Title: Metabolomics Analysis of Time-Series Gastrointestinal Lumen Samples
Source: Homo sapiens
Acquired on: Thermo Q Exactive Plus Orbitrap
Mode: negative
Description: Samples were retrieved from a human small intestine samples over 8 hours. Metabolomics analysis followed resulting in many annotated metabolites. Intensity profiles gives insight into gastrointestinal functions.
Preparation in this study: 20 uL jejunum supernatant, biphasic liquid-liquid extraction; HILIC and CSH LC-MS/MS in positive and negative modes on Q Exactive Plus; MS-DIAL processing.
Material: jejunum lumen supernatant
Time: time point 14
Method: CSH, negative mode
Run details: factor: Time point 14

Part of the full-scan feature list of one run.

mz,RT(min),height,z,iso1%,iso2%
477.391,5.91,2.8e5,1,38,-
213.019,5.91,1.5e5,-,-,-
598.540,5.91,1.1e5,-,-,-
381.008,5.91,1.0e5,-,-,-
595.540,5.92,1.4e5,-,-,-
212.099,5.93,2.0e5,-,-,-
575.499,5.93,1.3e5,-,-,-
447.217,5.93,1.2e5,-,-,-
212.052,5.94,2.7e5,-,-,-
143.020,5.95,1.0e5,-,-,-
826.632,5.96,2.4e5,1,57,-
213.135,5.96,1.7e5,-,-,-
508.348,5.96,1.4e5,-,-,-
394.262,5.96,1.3e5,-,-,-
139.005,5.97,4.5e5,-,-,-
678.494,5.97,1.9e5,-,-,-
482.332,5.97,1.7e5,-,-,-
890.638,5.97,1.6e5,-,-,-
439.282,5.97,1.6e5,-,-,-
625.459,5.97,1.6e5,-,-,-
279.232,5.98,5.6e5,1,11,-
649.503,5.98,3.8e5,-,-,-
483.326,5.98,2.0e5,-,-,-
159.974,5.98,1.9e5,-,-,-
196.024,5.98,1.3e5,-,-,-
135.034,5.98,2.4e5,-,-,-
358.994,5.98,1.7e5,-,-,-
213.020,5.98,1.7e5,-,-,-
242.984,5.98,1.2e5,-,-,-
212.127,5.99,8.4e5,-,-,-
284.267,5.99,1.8e5,-,-,-
276.942,5.99,1.6e5,-,-,-
156.979,5.99,1.1e5,-,-,-
212.043,5.99,1.1e5,-,-,-
403.305,5.99,1.1e5,-,-,-
710.502,6.00,2.7e5,1,65,-
298.129,6.00,2.4e5,-,-,-
316.103,6.00,2.2e5,-,-,-
146.624,6.00,1.4e5,-,-,-
719.527,6.00,1.4e5,-,-,-
